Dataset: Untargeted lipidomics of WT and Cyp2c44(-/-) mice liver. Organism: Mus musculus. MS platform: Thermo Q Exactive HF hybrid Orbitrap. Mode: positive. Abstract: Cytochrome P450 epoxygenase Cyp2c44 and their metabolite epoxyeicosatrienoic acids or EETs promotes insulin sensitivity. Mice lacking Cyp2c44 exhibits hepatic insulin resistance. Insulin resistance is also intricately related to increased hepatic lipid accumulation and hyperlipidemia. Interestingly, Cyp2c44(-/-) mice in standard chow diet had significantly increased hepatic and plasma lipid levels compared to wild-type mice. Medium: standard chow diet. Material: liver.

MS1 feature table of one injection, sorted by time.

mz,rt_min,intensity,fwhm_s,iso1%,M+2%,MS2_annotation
660.425,5.88,3.1e7,4,38,9,
508.376,5.89,2.2e8,4,29,5,
427.282,5.89,4.3e7,4,27,-,C25H40NaO4+
636.425,5.89,2.0e7,5,36,8,
456.405,5.89,1.6e7,4,29,-,C27H54NO4+
269.226,5.89,1.3e7,4,20,-,
422.326,5.89,1.3e7,3,27,-,C25H44NO4+
536.371,5.90,3.2e7,4,30,6,LPC 19:1; C27H54NO7P [M+H]+
748.478,5.90,2.4e7,5,40,13,
461.360,5.90,1.5e7,5,28,-,
377.266,5.91,2.1e8,3,23,3,
372.311,5.91,4.1e7,3,23,-,C21H42NO4+
393.240,5.91,2.8e7,3,25,6,
408.293,5.91,2.1e7,4,29,-,C24H42NO2S+
464.313,5.93,2.5e7,6,27,4,C23H47NO6P+
452.373,5.93,2.3e7,4,30,-,CAR 20:2; C27H49NO4 [M+H]+
358.368,5.93,1.4e7,4,24,-,C22H48NO2+
468.308,5.96,4.0e7,5,24,4,LPE 17:0; C22H46NO7P [M+H]+
620.411,6.00,1.8e8,5,39,10,
642.393,6.01,4.3e7,5,40,10,
428.373,6.07,2.9e8,4,28,4,
650.440,6.07,2.7e7,4,36,-,
377.266,6.07,1.6e7,4,24,-,
300.290,6.09,5.0e7,4,20,-,Palmitoylethanolamide; C18H37NO2 [M+H]+
440.373,6.09,1.2e7,5,32,-,CAR 19:1; C26H49NO4 [M+H]+
524.370,6.10,1.1e9,4,29,5,
686.440,6.10,2.7e7,4,41,-,
646.426,6.10,1.4e7,5,42,11,
346.274,6.11,3.7e7,4,23,-,
562.327,6.11,1.2e7,7,32,-,
546.352,6.12,1.2e8,8,29,-,
353.341,6.12,2.8e7,4,26,-,C23H45O2+
902.541,6.12,1.7e7,6,55,21,
496.340,6.12,1.2e7,6,-,-,LPC 16:0; C24H50NO7P [M+H]+
269.226,6.13,3.0e8,4,21,2,
454.389,6.13,1.1e8,5,28,3,CAR 20:1; C27H51NO4 [M+H]+
349.274,6.13,6.6e7,3,24,3,C22H37O3+
331.227,6.13,3.2e7,4,25,-,C21H31O3+
427.282,6.13,1.7e7,4,29,-,
555.456,6.13,1.4e7,2,51,16,
462.370,6.13,1.2e7,4,37,-,
466.388,6.15,1.4e7,3,30,-,
370.368,6.16,1.7e8,4,25,3,
550.386,6.16,3.2e7,4,33,6,LPC 20:1; C28H56NO7P [M+H]+
403.282,6.16,2.9e7,4,24,-,
396.384,6.20,6.3e7,5,28,4,C25H50NO2+
563.350,6.23,2.1e7,4,32,-,
541.367,6.23,1.2e7,4,34,-,C29H53N2O5S+
482.324,6.24,4.3e7,4,25,4,
680.487,6.24,1.5e7,3,37,9,
608.392,6.26,4.2e7,4,34,8,
472.399,6.26,1.5e7,4,30,-,CAR 20:0;O; C27H53NO5 [M+H]+
480.404,6.27,2.4e7,4,34,-,
790.524,6.27,1.3e7,4,44,-,
546.352,6.30,4.4e8,7,29,5,
1047.735,6.30,4.0e8,5,57,19,C52H109N2O14P2+
524.370,6.32,3.0e9,6,29,5,
562.326,6.32,6.5e7,6,29,10,
1073.749,6.35,2.1e7,4,55,21,
550.386,6.36,1.5e8,5,31,6,
353.266,6.36,2.2e7,4,20,-,
572.368,6.36,1.5e7,5,38,9,C28H56NO7P [M+Na]+
622.408,6.38,4.6e7,8,36,8,C31H61NO9P [M]+
736.477,6.38,2.2e7,3,42,20,
510.355,6.39,1.8e7,5,27,-,C25H53NO7P+
963.642,6.43,1.1e8,4,52,16,C46H97N2O14P2+
870.551,6.43,1.9e7,10,55,25,
482.323,6.44,2.2e9,4,26,5,
664.455,6.44,4.5e7,4,37,9,C34H67NO9P+
774.493,6.44,4.4e7,4,46,11,
878.541,6.44,3.1e7,6,48,25,
902.541,6.44,1.8e7,12,58,-,
341.305,6.44,1.4e7,5,22,-,C21H41O3+
464.314,6.44,1.4e7,4,24,-,
357.300,6.45,9.1e7,4,23,3,
379.282,6.45,6.6e7,5,25,-,
374.326,6.45,6.4e7,4,23,4,
476.293,6.45,4.0e7,4,31,5,
504.305,6.45,3.7e7,7,25,4,
459.265,6.45,3.5e7,4,31,5,
339.289,6.45,3.0e7,4,19,-,
566.345,6.45,2.6e7,7,27,7,C27H53NO9P+
496.339,6.45,1.4e7,8,29,-,LPC 16:0; C24H50NO7P [M+H]+
265.253,6.45,1.4e7,4,19,-,
481.247,6.45,1.4e7,4,46,-,
508.339,6.47,1.5e8,4,27,5,
580.361,6.47,4.9e7,5,31,7,C28H55NO9P+
726.472,6.48,2.2e7,4,40,10,
298.274,6.48,1.6e7,6,20,-,
636.425,6.48,1.2e7,4,40,-,
331.284,6.49,3.8e7,4,21,-,
348.311,6.49,3.6e7,5,21,3,
694.431,6.49,1.9e7,4,38,12,
458.347,6.49,1.2e7,6,32,-,
353.266,6.50,8.7e7,5,21,3,
674.440,6.50,1.9e7,4,44,12,
650.440,6.52,2.0e7,4,37,8,
498.451,6.52,1.3e7,4,32,-,C30H60NO4+
515.351,6.52,1.2e7,4,31,-,
450.358,6.53,2.8e7,3,29,-,
830.556,6.53,1.5e7,5,45,-,
455.313,6.54,2.4e7,3,31,-,
461.287,6.55,1.3e7,4,27,-,
395.256,6.57,1.4e7,6,23,6,
379.282,6.58,1.4e8,6,23,3,
538.386,6.58,6.2e7,7,30,6,LPC 19:0; C27H56NO7P [M+H]+
374.327,6.58,4.7e7,4,24,3,
357.300,6.58,2.3e7,4,22,-,
508.376,6.58,1.6e7,5,29,-,
735.576,6.58,1.2e7,6,48,13,C42H80NaO8+
480.382,6.60,1.5e7,5,30,-,
510.392,6.69,1.1e8,4,30,6,LPC O-18:0; C26H56NO6P [M+H]+
532.374,6.69,4.3e7,4,29,5,LPC O-18:0; C26H56NO6P [M+Na]+
508.412,6.69,1.3e7,4,32,-,
804.540,6.70,9.4e7,4,49,14,
826.523,6.70,1.5e7,5,46,-,
405.297,6.70,1.5e7,4,26,-,
538.386,6.72,3.8e8,5,30,6,
560.369,6.72,1.4e8,5,31,5,
830.556,6.73,6.3e7,5,48,15,
466.329,6.73,4.5e7,5,27,4,
852.539,6.73,1.7e7,5,50,-,
539.350,6.76,4.0e7,4,30,5,
517.367,6.76,1.8e7,4,31,-,C27H53N2O5S+
384.311,6.76,1.7e7,4,24,-,C22H42NO4+
648.442,6.76,1.3e7,4,41,10,
570.437,6.76,1.3e7,9,35,7,
565.365,6.79,5.9e7,4,34,6,
543.382,6.79,4.3e7,4,34,5,C29H55N2O5S+
496.339,6.82,3.0e7,5,28,5,C24H51NO7P+
456.405,6.84,9.8e7,6,30,5,CAR 20:0; C27H53NO4 [M+H]+
482.420,6.84,5.7e7,6,32,5,CAR 22:1; C29H55NO4 [M+H]+
398.399,6.84,1.9e7,5,26,-,C25H52NO2+
412.415,6.86,4.8e7,5,29,4,C26H54NO2+
788.509,6.86,3.3e7,4,44,13,
395.388,6.86,2.4e7,5,28,-,
591.382,6.90,1.7e7,4,34,-,
870.551,6.90,1.7e7,4,53,-,
806.556,6.91,2.4e7,7,47,-,C42H81NO11P+
431.313,6.95,5.6e7,4,28,4,
426.358,6.97,1.2e8,4,29,4,C25H48NO4+
790.561,6.97,7.7e7,6,47,14,
447.308,6.97,3.9e7,4,30,-,
391.321,6.97,3.4e7,3,25,-,C25H43O3+
812.544,6.97,2.8e7,5,46,-,
442.425,6.97,2.3e7,4,32,-,
409.331,6.97,1.9e7,3,28,-,C25H45O4+
425.399,6.97,1.8e7,4,30,-,
455.334,6.97,1.4e7,4,27,-,
906.573,6.97,1.3e7,10,52,26,
482.456,6.97,1.3e7,5,38,-,
328.321,6.97,1.2e7,4,22,-,
442.352,6.98,1.5e8,4,28,5,C25H48NO5+
788.546,6.98,2.9e7,4,48,-,
425.326,6.98,2.4e7,3,29,-,
450.379,6.98,2.4e7,4,28,-,
846.552,6.99,3.6e7,6,50,20,
666.472,6.99,1.2e7,3,39,11,C34H69NO9P+
838.562,7.00,3.3e7,6,51,-,
878.541,7.00,1.9e7,11,53,-,
816.576,7.00,1.4e7,12,43,-,
828.504,7.00,1.4e7,5,51,-,
850.598,7.01,4.0e7,5,54,-,
814.561,7.01,2.6e7,14,-,-,
830.556,7.01,1.3e7,5,51,-,
782.535,7.02,2.7e7,14,48,-,
391.770,7.02,1.8e7,6,42,-,
456.368,7.04,1.8e7,4,32,-,
552.402,7.05,1.1e9,4,32,6,LPC 20:0; C28H58NO7P [M+H]+
401.341,7.05,1.2e8,4,29,4,
574.384,7.05,1.0e8,4,34,6,C28H58NNaO7P+
578.418,7.05,7.5e7,4,32,7,LPC 22:1; C30H60NO7P [M+H]+
798.566,7.05,4.6e7,7,50,14,C44H81NO9P+
452.373,7.05,2.4e7,5,29,-,C27H50NO4+
510.355,7.06,2.2e7,5,28,5,LPE 20:0; C25H52NO7P [M+H]+
824.582,7.07,4.3e7,5,51,-,C46H83NO9P+
788.546,7.07,3.8e7,4,47,-,
902.541,7.07,2.0e7,4,49,23,
464.386,7.09,4.6e7,4,27,5,C25H55NO4P+
870.551,7.09,2.3e7,4,51,-,
854.557,7.09,2.0e7,4,48,-,
524.371,7.09,1.7e7,11,31,-,LPC 18:0; C26H54NO7P [M+H]+
874.583,7.09,1.4e7,4,54,-,
808.550,7.10,2.4e7,4,48,-,
796.514,7.10,1.5e7,4,48,-,
404.778,7.10,1.5e7,3,52,-,
815.565,7.10,1.3e7,14,-,-,
269.227,7.11,1.7e8,4,21,2,
424.342,7.11,5.9e7,4,27,-,
430.353,7.11,1.5e7,6,27,-,
391.284,7.12,8.1e7,4,26,4,
510.355,7.16,2.1e7,5,27,-,LPE 20:0; C25H52NO7P [M+H]+
648.485,7.16,1.4e7,4,41,-,
832.572,7.19,3.3e7,4,48,15,
381.298,7.21,9.6e7,4,23,3,
739.608,7.21,1.3e7,4,49,12,
376.342,7.22,1.8e7,4,22,-,
426.358,7.26,1.9e7,4,28,-,C25H48NO4+
405.300,7.28,1.2e7,8,28,-,
269.226,7.31,4.7e7,7,22,2,
822.566,7.31,3.3e7,13,50,-,C46H80NO9P [M+H]+
838.561,7.31,2.7e7,6,52,-,
826.597,7.33,7.2e7,6,50,14,
820.551,7.33,1.4e7,5,51,-,
790.561,7.34,7.8e7,6,47,13,
852.613,7.37,5.7e7,6,51,16,
538.423,7.37,2.3e7,4,32,6,
774.566,7.38,5.8e7,4,45,12,
567.380,7.38,1.4e7,4,34,-,
884.546,7.39,2.1e8,4,55,18,
545.398,7.39,3.8e7,3,33,5,C29H57N2O5S+
385.273,7.39,3.4e7,4,28,4,C25H37O3+
571.414,7.39,3.1e7,3,34,6,
510.451,7.39,1.4e7,5,35,5,CAR 24:1; C31H59NO4 [M+H]+
867.519,7.39,1.2e7,4,50,17,
672.469,7.40,2.6e7,6,39,10,
814.561,7.40,2.2e7,4,53,-,
484.435,7.42,3.6e7,5,32,5,CAR 22:0; C29H57NO4 [M+H]+
772.550,7.42,3.5e7,4,46,-,
656.474,7.42,1.3e7,8,43,10,
810.566,7.43,3.9e7,5,50,14,
798.566,7.43,2.6e7,5,48,-,C44H81NO9P+
640.479,7.43,1.8e7,11,40,10,
796.550,7.43,1.3e7,5,44,-,
454.461,7.46,4.5e7,4,33,5,C29H60NO2+
437.435,7.46,1.5e7,4,32,-,C29H57O2+
551.430,7.46,1.2e7,3,35,-,
638.464,7.47,1.8e7,5,40,-,
524.503,7.49,1.5e7,6,36,7,C33H66NO3+
442.335,7.50,7.3e7,4,29,3,
860.545,7.50,2.1e7,4,56,16,C48H78NO10P [M+H]+
419.315,7.52,1.8e8,10,28,5,
886.561,7.52,2.2e7,4,51,16,
568.457,7.55,1.8e7,4,36,7,
441.297,7.55,1.2e7,4,28,-,
836.546,7.59,5.1e7,4,51,21,
672.469,7.59,1.6e7,10,-,-,
612.165,7.62,3.2e7,4,56,41,
580.434,7.65,7.2e7,4,32,7,
826.597,7.65,3.5e7,5,53,15,
852.613,7.65,3.5e7,4,53,-,
810.566,7.65,3.1e7,8,48,-,
624.485,7.65,2.1e7,8,42,10,C36H66NO7+
638.464,7.66,5.7e7,12,40,16,
802.540,7.66,5.5e7,6,52,17,PC 38:8; C46H76NO8P [M+H]+
666.531,7.66,2.3e7,6,42,-,
643.419,7.66,2.2e7,6,40,13,
675.677,7.66,1.7e7,3,48,-,C44H87N2O2+
360.323,7.66,1.6e7,3,22,-,
886.561,7.66,1.4e7,4,54,-,C50H80NO10P [M+H]+
816.576,7.66,1.3e7,4,44,-,
822.566,7.67,1.5e8,4,50,22,C46H80NO9P [M+H]+
338.342,7.67,1.5e8,3,24,3,C22H44NO+
780.519,7.67,2.6e7,3,50,29,
492.417,7.67,1.6e7,4,30,-,C27H59NO4P+
792.577,7.67,1.4e7,4,44,11,C42H83NO10P+
814.561,7.67,1.3e7,3,49,-,
752.524,7.67,1.2e7,5,51,10,PC 34:5; C42H74NO8P [M+H]+
798.566,7.68,8.3e7,4,49,22,C44H81NO9P+
866.592,7.68,2.5e7,4,56,31,
852.556,7.69,1.3e8,4,55,16,PC 42:11; C50H78NO8P [M+H]+
854.628,7.69,5.5e7,4,53,16,
455.313,7.69,3.7e7,6,30,5,
848.582,7.69,2.3e7,5,51,-,C48H82NO9P [M+H]+
776.579,7.69,1.3e7,5,43,15,
850.597,7.70,2.2e7,5,52,-,
818.592,7.72,4.0e7,4,49,14,
774.566,7.72,3.2e7,6,46,-,C42H81NO9P+
856.514,7.73,3.7e7,4,55,15,
433.331,7.75,3.5e8,9,30,5,C27H45O4+
647.423,7.77,2.8e7,5,48,10,
606.474,7.77,2.1e7,8,-,-,
445.331,7.77,1.6e7,9,31,-,
682.460,7.79,3.8e7,4,47,11,
698.455,7.79,1.3e7,4,45,-,
828.555,7.80,1.2e8,5,53,16,PC 40:9; C48H78NO8P [M+H]+
810.508,7.80,1.4e7,5,55,14,
878.571,7.83,2.0e8,3,57,18,PC 44:12; C52H80NO8P [M+H]+
894.602,7.83,1.6e7,4,58,20,C53H85NO8P+
832.514,7.84,3.5e7,5,51,16,PS 40:8; C46H74NO10P [M+H]+
778.539,7.85,6.4e7,5,49,14,PC 36:6; C44H76NO8P [M+H]+
838.561,7.87,4.8e7,5,51,17,
541.460,7.87,3.1e7,4,39,8,C36H61O3+
666.429,7.87,1.6e7,4,46,9,
523.450,7.87,1.5e7,4,41,8,C36H59O2+
485.302,7.88,1.5e7,6,33,6,
469.328,7.88,1.3e7,6,30,7,
915.670,7.88,1.2e7,6,59,21,
786.508,7.89,3.9e7,5,53,14,C45H73NO8P+
447.346,7.90,1.8e9,9,31,6,
910.714,7.90,1.9e8,6,62,21,
696.476,7.90,6.2e7,5,45,11,
464.372,7.90,1.6e7,8,30,6,C28H50NO4+
679.449,7.93,4.6e7,4,47,11,
754.539,7.93,4.5e7,4,45,12,
836.524,7.93,3.5e7,4,52,-,PE 44:12; C49H74NO8P [M+H]+
622.468,7.93,2.1e7,4,41,-,
496.508,7.93,2.0e7,4,35,5,C32H66NO2+
557.456,7.93,1.5e7,4,35,-,C36H61O4+
649.402,7.93,1.4e7,4,40,12,
854.571,7.94,2.7e8,3,55,17,PC 42:10; C50H80NO8P [M+H]+
880.586,7.94,2.2e7,3,55,16,PC 44:11; C52H82NO8P [M+H]+
736.492,7.96,1.4e7,3,44,-,PE 36:6; C41H70NO8P [M+H]+
780.555,7.97,3.1e8,5,48,13,PC 36:5; C44H78NO8P [M+H]+
778.539,7.97,1.0e8,4,50,-,
647.423,7.97,2.1e7,4,48,9,
686.183,7.97,1.4e7,4,65,50,
804.555,7.99,5.0e8,5,51,-,PC 38:7; C46H78NO8P [M+H]+
830.571,8.04,1.2e9,5,53,15,
818.535,8.04,3.2e7,4,51,14,
812.524,8.04,3.0e7,5,55,16,C47H75NO8P+
461.362,8.07,1.8e8,9,33,-,
900.561,8.07,2.8e7,4,52,17,PI 38:6; C47H79O13P [M+NH4]+
608.465,8.07,1.2e7,4,33,-,LPC 24:0; C32H66NO7P [M+H]+
762.508,8.09,2.0e8,4,48,13,C43H73NO8P+
754.539,8.09,6.3e7,4,47,-,
738.510,8.09,1.2e7,4,45,11,C41H73NO8P+
856.586,8.10,6.1e7,4,57,16,PC 42:9; C50H82NO8P [M+H]+
808.513,8.11,1.1e8,3,48,13,PS 38:6; C44H74NO10P [M+H]+
557.456,8.11,2.2e7,4,42,10,C36H61O4+
834.529,8.11,1.3e7,4,51,-,
675.544,8.13,2.3e7,4,43,10,SM 32:1;O2; C37H75N2O6P [M+H]+
806.570,8.14,9.2e8,5,51,14,PC 38:6; C46H80NO8P [M+H]+
788.524,8.14,1.5e8,4,49,14,C45H75NO8P+
792.555,8.14,1.4e8,4,51,13,C45H79NO8P+
818.570,8.14,6.6e7,5,52,15,C47H81NO8P+
730.539,8.16,1.2e8,5,45,11,PC 32:2; C40H76NO8P [M+H]+
701.560,8.16,4.8e7,4,42,10,SM 34:2;O2; C39H77N2O6P [M+H]+
756.555,8.17,6.0e8,5,47,13,
1536.097,8.17,2.6e7,5,101,-,
1586.112,8.17,1.4e7,4,93,-,
780.555,8.19,8.8e8,5,49,-,
876.561,8.19,5.4e7,6,49,17,
1560.096,8.19,2.0e7,4,101,-,
738.508,8.21,2.8e7,5,44,-,PE 36:5; C41H72NO8P [M+H]+
902.576,8.21,2.4e7,7,56,17,PI 38:5; C47H81O13P [M+NH4]+
541.461,8.21,1.7e7,5,41,9,C36H61O3+
782.569,8.23,1.0e9,5,49,13,
1564.124,8.23,3.6e7,4,82,43,
1538.108,8.23,1.6e7,7,82,43,
768.555,8.26,8.1e7,3,47,-,
794.570,8.26,5.9e7,4,50,14,
704.525,8.26,2.0e7,4,51,-,
764.523,8.26,1.8e7,4,50,-,PE 38:6; C43H74NO8P [M+H]+
1588.127,8.26,1.6e7,4,87,50,
832.585,8.27,2.6e8,8,53,-,PC 40:7; C48H82NO8P [M+H]+
806.571,8.34,1.5e9,8,51,-,PC 38:6; C46H80NO8P [M+H]+
689.560,8.34,1.8e7,4,44,11,
738.508,8.34,1.6e7,4,50,-,PE 36:5; C41H72NO8P [M+H]+
730.541,8.36,1.0e8,4,53,-,
770.571,8.36,6.7e7,4,49,13,
744.555,8.36,6.2e7,3,45,12,
834.594,8.36,5.3e7,9,34,10,PC 40:6; C48H84NO8P [M+H]+
792.555,8.36,4.1e7,4,-,-,
680.526,8.36,3.1e7,4,49,13,DG 40:9; C43H66O5 [M+NH4]+
740.523,8.36,2.9e7,4,45,-,
764.523,8.36,2.4e7,5,45,-,PE 38:6; C43H74NO8P [M+H]+
858.601,8.36,2.1e7,4,57,-,PC 42:8; C50H84NO8P [M+H]+
794.570,8.36,1.9e7,4,45,27,
630.510,8.36,1.5e7,4,43,-,DG 36:6; C39H64O5 [M+NH4]+
782.570,8.39,1.3e9,6,49,-,
1590.142,8.39,4.7e7,5,89,45,
1564.128,8.40,1.4e8,4,99,50,
732.555,8.44,1.3e8,4,45,11,
790.575,8.44,3.6e7,4,53,-,PC O-38:7; C46H80NO7P [M+H]+
1546.080,8.44,2.3e7,4,90,67,
1514.112,8.44,1.7e7,4,101,-,
764.523,8.45,9.8e7,8,49,-,PE 38:6; C43H74NO8P [M+H]+
820.585,8.45,5.9e7,4,52,14,C47H83NO8P+
1540.127,8.45,4.1e7,4,100,102,
790.538,8.45,3.1e7,8,54,-,PE 40:7; C45H76NO8P [M+H]+
656.525,8.45,2.9e7,4,42,11,DG 38:7; C41H66O5 [M+NH4]+
706.540,8.45,1.5e7,5,43,-,PC 30:0; C38H76NO8P [M+H]+
1490.111,8.45,1.2e7,4,98,49,
1522.080,8.47,2.8e7,7,97,49,
761.580,8.47,2.6e7,8,16,2,
1516.128,8.49,1.9e8,5,96,47,
758.571,8.52,1.1e9,8,47,13,PC 34:2; C42H80NO8P [M+H]+
703.576,8.52,4.9e7,7,42,-,
682.541,8.54,1.3e8,5,49,12,
808.586,8.54,7.1e7,5,51,-,
904.592,8.54,1.2e7,6,53,19,
784.586,8.56,5.8e8,5,48,14,
792.590,8.56,1.7e7,5,49,-,PC O-38:6; C46H82NO7P [M+H]+
1568.157,8.56,1.6e7,4,97,46,
740.524,8.57,7.6e7,4,45,-,C41H75NO8P+
796.585,8.57,7.4e7,4,49,-,C45H83NO8P+
766.539,8.57,6.2e7,4,46,-,
860.617,8.57,2.9e7,5,56,-,
766.575,8.57,1.3e7,4,46,-,
753.614,8.58,3.5e7,4,44,12,
746.570,8.60,3.3e7,5,44,9,
834.602,8.62,1.6e9,5,53,16,PC 40:6; C48H84NO8P [M+H]+
768.591,8.62,4.1e7,5,49,-,PC O-36:4; C44H82NO7P [M+H]+
794.607,8.62,3.5e7,5,48,-,
748.528,8.62,1.7e7,5,47,-,
208.646,8.62,1.3e7,5,15,-,
772.586,8.63,2.6e8,4,49,14,
716.523,8.63,9.8e7,4,46,11,
742.539,8.63,4.4e7,5,43,12,
